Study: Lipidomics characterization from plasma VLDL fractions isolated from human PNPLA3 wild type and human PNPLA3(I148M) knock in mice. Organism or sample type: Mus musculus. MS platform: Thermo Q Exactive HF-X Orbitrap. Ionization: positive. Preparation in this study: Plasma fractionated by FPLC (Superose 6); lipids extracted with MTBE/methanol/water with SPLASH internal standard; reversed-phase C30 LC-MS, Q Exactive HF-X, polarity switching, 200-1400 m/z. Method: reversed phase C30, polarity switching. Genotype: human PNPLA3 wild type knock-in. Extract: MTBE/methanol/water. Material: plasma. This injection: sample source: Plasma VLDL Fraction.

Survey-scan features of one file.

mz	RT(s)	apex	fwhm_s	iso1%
379.014	24	2.5e5	5	-
359.946	24	1.5e5	5	-
225.135	32	8.9e5	4	12
701.619	32	4.8e5	4	55
352.321	32	4.7e5	4	26
336.326	32	3.4e5	4	-
354.337	32	3.3e5	4	-
443.334	32	3.1e5	4	-
371.277	32	3.1e5	4	-
205.145	32	2.9e5	4	-
681.651	32	2.7e5	6	-
214.130	32	2.6e5	4	-
244.140	32	2.5e5	4	-
415.303	32	2.5e5	4	-
226.130	32	2.4e5	4	-
359.947	32	2.3e5	3	-
487.361	32	2.2e5	4	-
399.308	32	2.1e5	4	-
223.119	32	2.1e5	4	-
305.157	32	2.0e5	6	-
223.988	32	1.9e5	4	-
243.109	32	1.8e5	4	-
338.342	32	1.7e5	4	-
298.274	32	1.7e5	4	-
429.319	32	1.7e5	6	-
400.322	32	1.6e5	5	-
266.223	32	1.6e5	4	-
242.035	43	6.7e5	5	-
228.007	43	4.5e5	6	-
443.334	43	3.6e5	4	-
261.131	43	3.4e5	6	-
371.277	43	3.3e5	4	-
205.145	43	3.2e5	6	-
701.619	43	3.1e5	4	54
336.326	43	3.1e5	4	-
226.130	43	2.7e5	6	-
214.130	43	2.7e5	6	-
305.157	43	2.6e5	5	-
415.303	43	2.5e5	5	-
244.140	43	2.1e5	6	-
256.087	43	2.1e5	5	-
399.308	43	2.1e5	4	-
298.274	43	2.0e5	6	-
487.361	43	1.9e5	4	-
201.008	43	1.8e5	5	-
266.223	43	1.8e5	4	-
223.988	43	1.8e5	6	-
429.319	43	1.6e5	4	-
243.019	43	1.6e5	6	-
531.387	43	1.5e5	4	-
355.934	47	2.7e5	44	-
353.936	50	6.0e5	45	-
371.277	59	5.6e5	7	16
443.334	59	4.9e5	6	24
228.008	59	4.9e5	3	-
399.308	59	3.6e5	8	-
415.303	59	3.4e5	5	-
487.361	59	3.4e5	4	-
205.145	59	3.1e5	4	-
701.619	59	2.8e5	4	69
429.319	59	2.5e5	7	-
244.140	59	2.4e5	7	-
226.130	59	2.2e5	4	-
214.130	59	2.2e5	4	-
457.350	59	2.0e5	5	-
385.292	59	2.0e5	7	-
457.277	59	1.9e5	16	-
531.387	59	1.8e5	5	-
267.181	59	1.8e5	6	-
393.210	59	1.8e5	6	-
204.134	59	1.8e5	3	-
473.345	59	1.8e5	4	-
210.160	59	1.7e5	5	-
298.274	59	1.6e5	4	-
220.935	59	1.6e5	6	-
266.223	59	1.5e5	5	-
305.157	60	7.8e5	7	-
344.228	60	7.2e5	11	14
388.254	60	5.7e5	8	16
355.282	60	3.9e5	13	-
313.996	60	3.4e5	5	-
349.183	60	3.0e5	7	-
341.266	60	2.5e5	12	-
258.149	60	2.3e5	7	-
275.110	60	2.3e5	9	-
272.970	60	2.1e5	4	-
520.333	60	1.7e5	10	-
244.133	61	7.6e5	7	-
212.149	61	5.9e5	12	-
283.175	61	5.3e5	12	-
432.280	61	3.7e5	9	-
226.951	61	3.5e5	13	-
208.154	61	3.0e5	9	-
476.307	61	2.1e5	9	-
201.073	61	1.8e5	12	-
319.136	61	1.6e5	5	-
412.209	61	1.5e5	13	-
327.250	62	9.1e5	13	18
327.201	62	1.8e5	12	-
300.202	62	8.9e5	11	13
